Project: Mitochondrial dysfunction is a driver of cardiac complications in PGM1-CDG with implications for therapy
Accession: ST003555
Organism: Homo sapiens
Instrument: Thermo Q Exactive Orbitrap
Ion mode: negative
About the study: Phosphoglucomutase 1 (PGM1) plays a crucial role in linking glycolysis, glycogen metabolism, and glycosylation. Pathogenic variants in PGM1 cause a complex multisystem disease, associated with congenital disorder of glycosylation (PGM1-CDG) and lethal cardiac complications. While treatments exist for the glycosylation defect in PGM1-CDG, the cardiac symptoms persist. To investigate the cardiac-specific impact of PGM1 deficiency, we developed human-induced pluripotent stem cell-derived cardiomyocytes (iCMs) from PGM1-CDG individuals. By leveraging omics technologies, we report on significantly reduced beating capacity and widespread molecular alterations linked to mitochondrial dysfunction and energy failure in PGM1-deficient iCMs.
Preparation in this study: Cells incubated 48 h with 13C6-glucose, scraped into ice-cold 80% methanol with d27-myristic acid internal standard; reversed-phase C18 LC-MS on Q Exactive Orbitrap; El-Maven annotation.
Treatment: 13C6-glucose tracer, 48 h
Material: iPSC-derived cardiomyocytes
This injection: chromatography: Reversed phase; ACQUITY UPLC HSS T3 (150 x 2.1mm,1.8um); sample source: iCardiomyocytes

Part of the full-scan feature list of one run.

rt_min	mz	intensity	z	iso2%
1.07	227.101	4.9e5	-	-
1.07	157.994	8.3e5	-	-
1.07	145.098	6.4e5	-	-
1.07	599.094	4.6e5	-	-
1.07	254.968	4.4e5	-	-
1.08	419.113	8.8e5	1	-
1.08	583.120	4.9e5	-	-
1.09	255.107	2.5e6	1	-
1.09	337.110	1.1e6	1	-
1.09	517.091	5.0e5	1	-
1.09	435.088	4.8e5	-	-
1.10	212.075	1.2e7	-	-
1.10	173.104	4.7e6	1	-
1.10	306.981	1.2e6	-	-
1.10	131.083	1.1e6	-	-
1.10	501.117	6.2e5	1	-
1.14	236.065	5.8e5	-	-
1.15	154.062	1.4e6	1	-
1.15	299.006	1.1e6	1	18
1.15	142.975	7.0e5	-	-
1.16	217.003	3.1e6	1	-
1.17	212.075	1.2e7	-	-
1.18	234.976	3.6e6	-	-
1.18	317.976	3.5e6	1	-
1.18	399.979	2.1e6	-	-
1.18	187.010	4.5e5	-	-
1.19	414.955	4.4e5	-	-
1.21	398.982	9.3e5	-	-
1.24	333.950	5.3e5	-	-
1.27	212.075	1.3e7	-	-
1.33	283.028	3.8e6	-	-
1.34	238.994	3.8e6	-	-
1.37	212.075	1.3e7	-	-
1.38	173.104	3.2e6	-	-
1.39	116.929	6.4e6	-	-
1.40	232.975	1.1e6	-	-
1.41	318.974	5.9e5	-	-
1.42	316.978	1.4e6	-	-
1.44	158.939	9.7e5	-	-
1.45	145.062	9.2e6	-	-
1.45	131.046	7.9e6	-	-
1.45	220.119	1.5e6	1	-
1.45	320.033	9.2e5	1	-
1.45	403.083	5.3e5	-	-
1.45	402.037	5.0e5	-	-
1.46	74.025	2.1e6	1	-
1.46	321.079	1.5e6	1	-
1.46	295.052	1.5e6	1	-
1.46	238.031	1.3e6	-	-
1.46	377.055	5.4e5	-	-
1.46	268.041	4.7e5	-	-
1.47	156.028	7.7e6	1	-
1.47	213.049	7.0e6	1	-
1.47	225.061	4.5e6	1	-
1.47	229.023	7.2e5	-	-
1.47	172.002	6.9e5	-	-
1.48	254.088	1.4e7	1	-
1.48	104.035	1.0e7	1	-
1.48	127.051	3.3e6	-	-
1.48	186.038	3.3e6	1	-
1.48	228.060	2.9e6	-	-
1.48	285.081	2.7e6	1	-
1.48	201.049	1.9e6	-	-
1.48	243.042	1.8e6	-	-
1.48	171.039	1.4e6	-	-
1.48	309.067	1.3e6	1	-
1.48	324.078	8.6e5	-	-
1.48	260.998	8.1e5	-	-
1.48	310.063	6.3e5	-	-
1.48	274.044	4.5e5	-	-
1.49	284.098	1.3e7	1	-
1.49	311.109	1.0e7	1	-
1.49	130.051	7.9e6	-	-
1.49	113.036	5.7e6	1	-
1.49	74.025	4.8e6	1	-
1.49	242.076	4.4e6	1	-
1.49	258.070	3.1e6	-	-
1.49	316.116	2.9e6	1	-
1.49	114.020	2.9e6	1	-
1.49	231.060	1.1e6	-	-
1.49	185.054	8.9e5	-	-
1.49	215.065	8.8e5	-	-
1.49	111.020	8.3e5	-	-
1.49	381.100	7.6e5	-	-
1.49	388.148	6.9e5	-	-
1.49	95.025	5.6e5	-	-
1.49	453.133	5.5e5	-	-
1.49	258.049	5.3e5	-	-
1.49	426.121	4.9e5	-	-
1.49	334.125	4.6e5	-	-
1.49	354.088	4.5e5	-	-
1.50	104.035	1.4e7	1	-
1.50	88.040	1.3e7	1	-
1.50	299.097	9.4e6	1	-
1.50	127.051	9.1e6	1	-
1.50	227.065	9.1e6	1	-
1.50	272.086	5.6e6	1	-
1.50	118.051	5.4e6	-	-
1.50	214.049	4.0e6	-	-
1.50	154.062	2.2e6	1	-
1.50	402.164	1.7e6	1	-
1.50	277.115	1.7e6	-	-
1.50	467.149	1.6e6	-	-
1.50	315.071	1.5e6	1	-
1.50	395.116	8.9e5	-	-
1.50	288.060	8.1e5	-	-
1.50	242.080	6.7e5	-	-
1.50	440.137	6.4e5	-	-
1.50	483.123	5.9e5	-	-
1.50	125.036	5.3e5	-	-
1.51	313.112	1.6e7	1	1
1.51	146.065	1.0e7	1	-
1.51	128.035	5.6e6	1	-
1.51	170.044	3.9e6	1	-
1.51	291.131	3.3e6	1	-
1.51	256.091	3.1e6	1	-
1.51	329.086	2.7e6	1	-
1.51	481.164	1.9e6	1	-
1.51	146.059	1.4e6	-	-
1.51	243.039	1.1e6	1	14
1.51	497.138	6.3e5	-	-
1.51	286.114	6.0e5	-	-
1.51	199.070	5.5e5	-	-
1.51	338.094	4.8e5	-	-
1.52	268.103	1.0e7	1	2
1.52	212.054	2.0e6	1	-
1.52	327.140	1.7e6	1	-
1.52	145.059	9.6e5	-	-
1.52	270.119	9.0e5	-	-
1.52	245.075	6.1e5	-	-
1.52	284.086	4.4e5	-	-
1.53	310.114	9.1e6	1	-
1.53	181.072	5.1e6	1	-
1.53	286.102	3.7e6	1	-
1.53	89.024	3.1e6	1	-
1.53	300.129	2.5e6	1	-
1.53	200.054	2.2e6	-	-
1.53	71.014	8.5e5	-	-
1.53	229.080	7.1e5	-	-
1.53	259.091	6.9e5	-	-
1.53	271.091	6.5e5	-	-
1.53	302.075	5.7e5	-	-
1.54	116.929	7.6e6	-	-
1.54	113.024	2.5e6	1	-
1.54	161.046	2.0e6	1	-
1.54	101.024	1.6e6	-	-
1.54	143.035	1.2e6	-	-
1.54	359.118	1.1e6	1	-
1.55	164.039	4.7e5	-	-
1.56	114.056	5.1e6	-	-
1.56	255.072	6.8e5	-	-
1.56	151.061	5.4e5	-	-
1.57	262.000	6.0e5	-	-
1.57	401.130	4.8e5	1	-
1.58	130.062	1.9e6	-	-
1.58	249.978	1.3e6	-	-
1.58	310.125	1.1e6	-	-
1.58	291.988	5.6e5	-	-
1.58	207.967	4.9e5	-	-
1.58	295.994	4.6e5	-	-
1.58	261.002	4.6e5	-	-
1.59	236.971	3.2e6	-	-
1.59	221.958	4.3e5	-	-
1.60	116.929	9.4e6	-	-
1.61	294.119	5.2e6	1	-
1.61	196.059	1.3e6	-	-
1.61	291.015	7.1e5	-	-
1.62	271.067	6.7e5	-	-
1.63	156.013	2.8e6	-	-
1.63	250.984	7.3e5	-	-
1.63	220.119	5.6e5	-	-
1.63	247.985	4.3e5	-	-
1.65	116.929	1.6e7	-	-
1.65	115.921	6.9e6	-	-
1.67	221.060	6.6e6	1	5
1.67	214.048	3.9e6	1	-
1.67	239.016	3.6e6	-	-
1.67	215.033	1.8e6	1	34
1.67	402.164	1.1e6	1	-
1.67	388.148	5.1e5	-	-
1.68	311.109	9.5e6	1	-
1.68	104.035	6.8e6	-	-
1.68	130.944	5.8e6	-	-
1.68	291.130	1.3e6	1	-
1.68	277.115	8.5e5	1	-
1.68	327.140	8.0e5	1	-
1.69	118.051	1.2e7	-	-
1.69	278.981	6.3e5	-	-
1.69	300.129	6.2e5	-	-
1.70	130.051	1.4e7	-	-
1.70	88.040	9.3e6	-	-
1.70	242.052	4.3e5	-	-
1.71	117.929	2.0e6	-	-
1.71	367.105	1.0e6	1	-
1.71	114.934	8.6e5	-	-
1.71	265.000	5.5e5	-	-
1.72	130.944	1.3e7	1	3
1.72	100.934	6.6e6	-	-
1.72	132.923	4.0e6	-	-
1.72	116.921	3.3e6	1	16
